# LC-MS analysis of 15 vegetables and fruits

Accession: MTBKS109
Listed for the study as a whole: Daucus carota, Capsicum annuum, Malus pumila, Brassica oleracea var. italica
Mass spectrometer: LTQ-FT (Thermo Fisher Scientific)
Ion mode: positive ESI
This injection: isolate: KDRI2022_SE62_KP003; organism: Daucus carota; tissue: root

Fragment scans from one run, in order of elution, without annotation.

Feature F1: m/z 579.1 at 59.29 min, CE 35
297.3 308
306.4 367
307.3 430
408.2 357
433.2 525
434.2 435
436.2 999
437.3 441
452.2 317
505.3 490
536.3 402
545.0 585
562.0 330
563.0 989

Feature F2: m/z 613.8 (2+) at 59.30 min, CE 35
338.7 50
339.3 51
382.1 93
435.3 63
453.3 34
467.2 202
485.2 999
539.3 122
564.4 45
566.3 55
582.3 74
596.1 163

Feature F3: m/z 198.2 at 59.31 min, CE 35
68.9 426
80.9 462
82.8 999
85.9 270
92.9 438
94.9 516
96.9 962
100.0 399
107.0 698
110.9 345
114.0 353
121.0 628
127.9 269
180.0 420

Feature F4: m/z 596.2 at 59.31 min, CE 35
199.1 337
267.9 317
333.6 548
375.0 427
418.1 698
419.3 321
467.1 399
495.5 349
509.8 343
535.7 439
560.6 698
561.3 329
578.2 999
578.9 341

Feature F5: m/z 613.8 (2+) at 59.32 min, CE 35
307.1 50
339.2 118
382.2 94
435.2 48
453.4 42
467.3 215
485.2 999
539.2 203
578.0 31
582.2 31
594.8 42
595.6 30
596.3 95
597.3 30

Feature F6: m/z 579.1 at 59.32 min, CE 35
306.4 219
408.2 488
434.3 490
436.2 367
437.4 193
451.3 419
477.3 288
487.2 207
505.2 233
523.1 547
545.2 450
562.5 626
563.2 999
563.9 231

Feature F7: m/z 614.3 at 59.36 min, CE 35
307.2 65
339.1 139
382.2 121
435.3 85
453.2 50
467.2 243
485.2 999
539.3 148
578.2 32
582.2 53
596.2 131

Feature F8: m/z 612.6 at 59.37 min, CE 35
275.3 379
308.0 586
341.0 372
405.2 999
462.2 490
466.2 357
498.2 435
525.4 427
554.0 607
567.1 678
579.9 592
590.2 490
594.2 709
599.7 496

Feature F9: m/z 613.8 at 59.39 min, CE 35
307.2 47
339.2 113
382.2 92
435.1 57
453.2 49
467.2 178
485.2 999
539.4 178
566.1 58
582.3 46
595.6 53
596.4 107

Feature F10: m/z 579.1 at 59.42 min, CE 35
327.2 46
351.4 39
441.2 43
449.3 57
503.4 97
505.5 30
532.5 41
534.0 65
543.1 615
550.6 41
557.1 62
560.4 862
561.1 999
578.9 51

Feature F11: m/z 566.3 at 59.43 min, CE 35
179.0 58
274.0 40
419.2 999
437.1 224
491.2 72
548.3 239

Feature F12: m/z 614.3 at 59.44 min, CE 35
307.1 51
339.2 108
382.1 92
435.3 52
453.2 47
467.3 219
485.3 999
539.3 148
564.2 32
566.2 38
578.2 30
582.3 52
596.3 141

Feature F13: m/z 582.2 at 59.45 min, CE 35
274.0 61
291.1 42
309.0 70
340.2 41
404.2 43
407.1 45
417.2 42
435.2 406
453.2 400
489.5 72
507.3 112
508.3 44
546.6 55
564.2 999

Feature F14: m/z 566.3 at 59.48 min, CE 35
178.9 72
274.0 65
419.2 999
437.1 208
491.1 82
548.2 114

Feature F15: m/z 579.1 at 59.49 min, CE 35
211.3 45
283.1 44
370.9 49
401.3 89
475.0 48
475.6 66
533.0 127
539.3 55
543.3 262
550.6 66
560.2 453
561.1 999
570.3 45
579.0 131

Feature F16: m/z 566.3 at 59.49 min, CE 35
179.0 63
274.1 103
402.0 41
419.2 999
420.2 497
437.1 265
438.1 109
491.2 86
492.3 50
548.3 85
549.4 59

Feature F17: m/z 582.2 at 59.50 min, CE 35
274.1 115
307.3 47
308.1 65
309.4 104
350.3 63
435.2 567
453.3 911
489.3 106
507.2 189
508.3 56
546.1 154
564.2 999
565.1 51
572.3 97

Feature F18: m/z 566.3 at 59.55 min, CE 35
179.0 55
274.1 73
419.2 999
437.1 158
491.2 86
548.3 67

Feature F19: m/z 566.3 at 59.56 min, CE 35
179.0 61
274.2 98
419.2 999
420.2 371
436.5 37
437.1 223
438.1 67
491.2 75
492.3 34
548.3 89
549.3 34

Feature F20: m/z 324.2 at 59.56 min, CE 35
268.1 999

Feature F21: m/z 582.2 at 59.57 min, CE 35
273.7 68
274.3 51
291.3 49
309.1 90
379.0 80
417.1 63
419.0 54
435.2 285
453.1 633
499.0 57
507.2 141
508.2 94
546.3 51
564.2 999

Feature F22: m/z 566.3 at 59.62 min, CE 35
178.9 84
274.1 91
308.1 39
402.1 43
419.2 999
420.2 387
437.1 249
438.1 61
491.1 61
492.3 36
548.3 76
549.3 42

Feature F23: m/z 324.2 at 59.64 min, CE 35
212.1 45
268.1 999

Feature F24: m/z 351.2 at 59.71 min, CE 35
221.1 52
235.1 230
251.0 36
253.1 181
263.3 40
269.5 36
281.2 460
293.1 80
305.2 48
307.2 33
314.8 47
315.4 61
333.3 999

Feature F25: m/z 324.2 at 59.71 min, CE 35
212.1 32
268.1 999

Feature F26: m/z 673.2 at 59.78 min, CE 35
310.9 371
342.8 936
367.3 411
411.3 397
424.1 355
547.5 490
582.7 771
599.5 379
613.3 530
627.1 547
635.6 406
641.2 787
654.5 999
655.6 643

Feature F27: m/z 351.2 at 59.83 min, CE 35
211.1 42
235.1 153
253.2 84
281.0 245
291.2 43
293.3 65
315.2 61
333.2 999
341.8 36

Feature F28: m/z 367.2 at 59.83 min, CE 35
164.9 111
223.1 113
239.2 89
251.1 362
265.2 88
279.2 211
295.2 86
297.1 126
309.0 98
321.1 105
331.2 243
348.6 250
349.2 999
350.3 85

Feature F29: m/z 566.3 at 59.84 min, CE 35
178.9 60
274.1 255
275.2 95
335.1 47
419.2 264
420.2 999
421.2 959
437.3 72
438.1 181
439.1 179
492.2 68
493.3 125
549.4 120
550.3 184

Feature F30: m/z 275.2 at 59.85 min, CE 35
104.9 98
119.0 98
133.0 215
145.0 195
146.9 183
159.0 226
161.0 128
170.9 90
173.1 230
183.1 100
229.2 161
239.1 436
247.2 90
257.2 999

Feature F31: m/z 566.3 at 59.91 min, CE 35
179.0 47
274.0 144
334.0 30
419.2 999
437.1 195
491.2 66
548.2 87

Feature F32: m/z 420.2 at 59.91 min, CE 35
126.9 94
137.0 756
153.4 61
154.0 75
231.0 239
248.9 691
284.0 999
339.3 64
349.3 54
357.1 243
367.1 65
371.1 86
385.1 101
402.2 206

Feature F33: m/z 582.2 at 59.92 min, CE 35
243.2 54
257.2 110
274.1 67
291.2 92
417.4 189
435.2 485
443.2 85
453.3 163
471.3 120
489.3 119
507.2 74
538.2 56
546.2 72
564.3 999

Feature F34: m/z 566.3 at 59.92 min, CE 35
179.1 47
274.2 247
275.1 103
308.0 50
419.4 350
420.3 999
421.2 977
437.2 91
438.1 258
439.1 243
492.2 49
493.2 90
549.1 113
550.2 243

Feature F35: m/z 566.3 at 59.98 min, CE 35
178.9 41
274.0 130
419.3 999
437.2 271
491.2 78
548.2 173

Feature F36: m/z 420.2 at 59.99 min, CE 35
127.0 43
137.0 983
144.9 45
153.9 155
230.9 261
248.3 141
249.0 666
266.0 43
284.0 999
357.2 105
367.0 60
375.2 42
385.0 58
402.3 109

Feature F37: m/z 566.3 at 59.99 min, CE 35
179.0 54
274.0 225
275.1 40
308.1 36
419.2 999
420.2 676
437.1 363
438.2 177
491.1 73
492.1 47
548.2 127
549.2 227

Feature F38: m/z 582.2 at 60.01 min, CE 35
257.1 160
274.2 119
289.1 114
291.2 106
417.1 165
435.3 630
443.1 105
453.2 300
471.3 113
489.2 104
507.3 215
546.2 142
563.6 177
564.2 999

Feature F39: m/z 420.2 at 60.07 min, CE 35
126.8 92
137.0 939
144.9 44
154.0 140
230.9 358
248.8 857
266.1 39
284.1 999
339.1 45
349.2 46
356.4 38
357.1 104
367.0 60
402.2 44

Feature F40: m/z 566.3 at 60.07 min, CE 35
178.8 50
274.1 93
308.1 60
334.2 42
419.2 999
437.1 393
491.1 94
547.3 34
548.3 467

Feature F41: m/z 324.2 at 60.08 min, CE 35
268.1 999

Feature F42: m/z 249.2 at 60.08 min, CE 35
100.8 83
114.9 362
117.0 119
172.9 999
175.0 59
189.0 31
191.1 37
193.0 39
220.7 31
231.0 207

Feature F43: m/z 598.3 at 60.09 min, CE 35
236.1 98
308.6 153
309.2 236
419.3 238
420.2 84
437.1 87
437.9 139
440.1 136
451.2 106
469.2 85
523.3 101
548.2 326
566.2 999
580.3 303

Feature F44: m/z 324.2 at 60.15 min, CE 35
212.1 33
268.1 999

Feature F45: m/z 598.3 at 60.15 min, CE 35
309.1 113
363.0 39
419.3 108
420.3 61
437.2 65
438.1 64
440.2 42
451.3 80
469.3 65
491.2 41
523.2 69
548.3 227
566.2 999
580.3 258

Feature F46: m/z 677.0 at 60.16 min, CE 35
203.0 181
318.1 227
366.0 175
580.9 156
600.9 213
612.8 177
616.7 174
617.5 172
630.8 214
636.1 328
640.2 308
644.0 262
658.2 559
659.2 999

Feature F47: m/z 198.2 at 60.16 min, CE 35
68.9 447
80.8 389
82.8 796
92.9 389
94.9 420
96.9 999
99.9 291
107.0 471
111.0 339
114.0 274
120.9 426
128.0 303
163.0 200
180.0 356

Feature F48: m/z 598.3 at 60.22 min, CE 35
309.1 104
419.2 65
437.1 43
438.1 34
451.2 97
469.2 85
523.2 82
548.3 94
566.2 999
580.2 162

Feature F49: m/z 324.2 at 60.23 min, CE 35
212.1 31
268.2 999

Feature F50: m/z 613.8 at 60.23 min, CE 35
233.3 109
339.3 147
357.1 182
381.9 135
435.3 210
443.2 114
467.4 111
485.3 999
486.4 108
520.5 130
595.1 331
596.0 383
597.0 253
602.6 109

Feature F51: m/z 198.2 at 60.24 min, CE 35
68.9 475
80.9 460
82.9 999
86.0 224
92.9 511
94.9 428
96.9 948
99.9 406
106.9 493
110.9 357
114.0 292
121.0 588
127.9 291
180.0 341

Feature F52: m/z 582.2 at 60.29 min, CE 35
229.1 156
245.0 121
257.2 189
291.1 126
309.2 140
311.2 159
332.2 135
378.4 232
417.3 205
435.3 760
453.2 416
489.3 105
507.4 199
564.2 999

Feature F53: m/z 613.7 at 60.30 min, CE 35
339.2 484
454.1 299
455.4 258
484.3 622
485.3 404
507.9 489
534.6 352
538.8 284
549.3 243
564.3 509
569.1 261
595.1 999
596.1 376
604.4 288

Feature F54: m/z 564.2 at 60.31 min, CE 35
417.5 138
418.2 999
489.3 106
546.1 312

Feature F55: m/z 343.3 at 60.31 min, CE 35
307.2 56
325.2 999

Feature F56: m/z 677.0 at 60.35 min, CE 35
285.4 249
400.9 233
463.7 310
465.2 320
517.3 249
583.2 356
600.5 309
616.4 999
630.9 217
641.2 333
644.3 652
647.3 287
659.4 384
667.6 569

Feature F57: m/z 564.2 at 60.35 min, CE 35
418.2 999
435.3 39
489.3 43
546.3 189

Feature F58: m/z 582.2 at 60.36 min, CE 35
291.1 204
378.3 201
417.3 251
435.2 805
436.1 534
453.1 779
454.2 503
489.1 240
507.2 330
508.2 280
546.1 207
547.2 219
564.2 846
565.2 999

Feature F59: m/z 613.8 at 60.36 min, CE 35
309.9 383
355.9 248
357.2 344
402.3 230
467.3 232
485.5 384
539.5 318
546.4 252
567.3 267
569.4 356
577.0 665
584.1 465
595.4 300
596.4 999

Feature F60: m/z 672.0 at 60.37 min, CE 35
308.2 366
334.8 302
347.2 312
413.1 440
415.2 258
491.1 360
498.3 239
499.2 251
533.3 456
570.9 255
586.7 241
635.9 358
653.5 999
654.4 402

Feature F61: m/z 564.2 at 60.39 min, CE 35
418.3 999
489.3 54
546.1 239

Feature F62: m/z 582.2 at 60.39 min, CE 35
191.0 227
257.2 166
309.2 256
311.2 226
332.1 204
365.1 202
435.2 945
436.2 813
453.1 999
454.2 532
507.2 315
508.2 281
564.2 939
565.3 747

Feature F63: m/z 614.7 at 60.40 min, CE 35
290.4 374
339.0 418
356.9 304
467.2 439
482.9 262
485.3 357
521.6 252
526.2 416
568.3 317
569.7 372
573.9 383
594.6 321
596.4 999
597.4 283

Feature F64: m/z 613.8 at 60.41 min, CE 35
253.3 322
381.3 394
411.3 306
417.1 534
427.3 502
435.1 325
485.5 596
539.5 316
541.6 448
559.3 262
577.1 636
595.4 876
596.3 999
613.7 267

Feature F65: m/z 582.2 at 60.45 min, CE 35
191.0 247
291.1 233
311.1 239
332.2 295
365.1 239
417.2 284
435.3 999
436.2 580
453.1 883
454.2 540
507.2 339
508.3 266
564.3 832
565.3 733

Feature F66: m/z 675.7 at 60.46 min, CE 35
200.9 67
470.8 52
487.4 56
494.4 71
543.1 53
544.4 86
605.3 74
629.2 106
629.9 133
639.2 144
643.3 186
657.2 999
658.4 115
675.8 101

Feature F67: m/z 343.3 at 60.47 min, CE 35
307.3 69
325.2 999

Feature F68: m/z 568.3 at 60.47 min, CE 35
179.0 75
261.1 76
274.0 81
419.8 57
421.2 999
438.2 103
439.2 179
493.2 59
550.1 111
550.9 39

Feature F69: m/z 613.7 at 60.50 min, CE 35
215.0 321
325.3 287
449.6 606
484.2 385
485.3 462
494.6 459
524.3 360
557.7 468
567.3 437
569.4 405
570.4 488
577.0 304
595.3 999
596.2 438

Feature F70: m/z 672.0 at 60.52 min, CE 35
296.9 204
364.9 334
489.4 526
490.5 437
491.4 212
542.4 352
547.1 282
596.9 372
605.3 299
613.4 344
628.7 582
653.4 999
654.4 312
672.0 289

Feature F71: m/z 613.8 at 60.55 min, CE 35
367.2 244
425.0 199
436.0 235
484.6 419
553.3 267
555.0 212
564.4 277
566.8 229
569.3 182
570.9 293
577.4 212
586.1 249
595.3 999
596.3 724

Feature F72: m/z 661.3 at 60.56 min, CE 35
299.3 43
325.3 95
357.1 39
464.0 86
478.6 62
496.3 81
506.0 57
508.3 175
524.3 57
538.1 368
585.3 150
611.1 164
629.2 999
643.2 507

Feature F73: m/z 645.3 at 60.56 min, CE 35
490.2 39
522.2 92
613.3 999
627.2 49

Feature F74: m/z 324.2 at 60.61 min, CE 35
268.1 999

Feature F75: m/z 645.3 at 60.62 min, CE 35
522.2 86
595.3 36
613.2 999

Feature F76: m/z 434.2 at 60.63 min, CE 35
123.1 93
249.0 71
277.2 93
295.3 169
353.2 134
355.1 81
370.4 129
371.2 342
380.7 526
398.6 294
399.3 882
415.4 149
416.5 999
417.5 115

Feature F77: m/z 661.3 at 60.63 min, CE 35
204.1 46
325.1 49
357.0 51
476.6 54
494.1 86
496.1 87
508.3 84
522.4 76
538.2 428
585.3 112
611.1 121
629.3 999
643.2 390
648.5 45

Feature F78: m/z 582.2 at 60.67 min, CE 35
191.0 215
229.1 151
265.1 158
289.2 101
309.1 114
311.1 168
350.3 141
378.3 131
417.3 195
435.3 999
453.3 899
507.3 417
546.3 109
564.3 989

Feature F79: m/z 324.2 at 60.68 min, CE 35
268.1 999

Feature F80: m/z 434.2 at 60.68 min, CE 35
249.0 64
277.1 67
295.3 71
353.1 96
363.2 84
371.2 244
380.9 465
385.0 60
388.8 143
399.0 999
414.0 60
415.2 114
416.3 289
416.9 395

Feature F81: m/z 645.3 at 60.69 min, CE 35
448.1 34
490.2 40
522.2 62
613.3 999
627.2 46

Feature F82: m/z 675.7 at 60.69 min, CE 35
392.9 181
410.9 195
496.5 201
512.0 194
522.4 182
529.3 226
542.4 314
615.4 220
632.2 554
643.3 288
644.2 210
645.6 226
656.8 508
657.5 999

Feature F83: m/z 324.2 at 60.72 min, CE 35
212.0 30
268.1 999

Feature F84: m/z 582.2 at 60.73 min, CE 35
191.0 270
229.0 120
257.2 122
274.2 111
291.1 133
311.1 118
378.4 131
417.3 209
435.2 799
453.2 838
489.2 192
507.2 368
563.6 174
564.3 999

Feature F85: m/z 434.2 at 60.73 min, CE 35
231.1 162
295.2 87
313.1 87
353.3 198
355.4 106
363.0 151
371.2 342
380.4 128
381.1 222
389.2 151
399.1 999
415.1 166
416.3 642
417.1 246

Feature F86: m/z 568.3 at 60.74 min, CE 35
178.9 45
243.1 40
274.1 113
421.3 999
439.2 330
475.3 32
492.4 42
493.3 117
549.8 120
550.5 113

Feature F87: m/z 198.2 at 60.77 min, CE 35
68.8 476
78.9 281
80.9 458
82.9 999
92.9 495
95.0 444
96.8 950
100.0 401
106.9 504
111.0 259
114.0 336
120.9 602
128.1 267
180.0 358

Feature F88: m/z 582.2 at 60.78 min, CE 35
190.9 145
291.1 141
307.1 99
308.0 105
311.1 128
359.9 180
365.1 101
409.3 123
417.3 194
435.2 807
453.2 959
489.2 101
507.2 346
564.3 999

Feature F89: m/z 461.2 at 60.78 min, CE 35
291.1 82
323.2 999
443.0 41

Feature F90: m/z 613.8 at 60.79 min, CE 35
291.2 244
339.3 432
356.1 233
382.1 429
383.1 275
467.2 966
484.3 237
500.2 469
540.2 250
569.0 850
570.5 426
595.3 999
596.1 471
601.7 855

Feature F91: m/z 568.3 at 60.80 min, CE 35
178.9 44
243.1 113
274.0 83
308.1 37
420.2 54
421.2 999
438.3 47
439.1 205
475.1 65
493.3 37
507.5 50
549.7 257
550.4 575
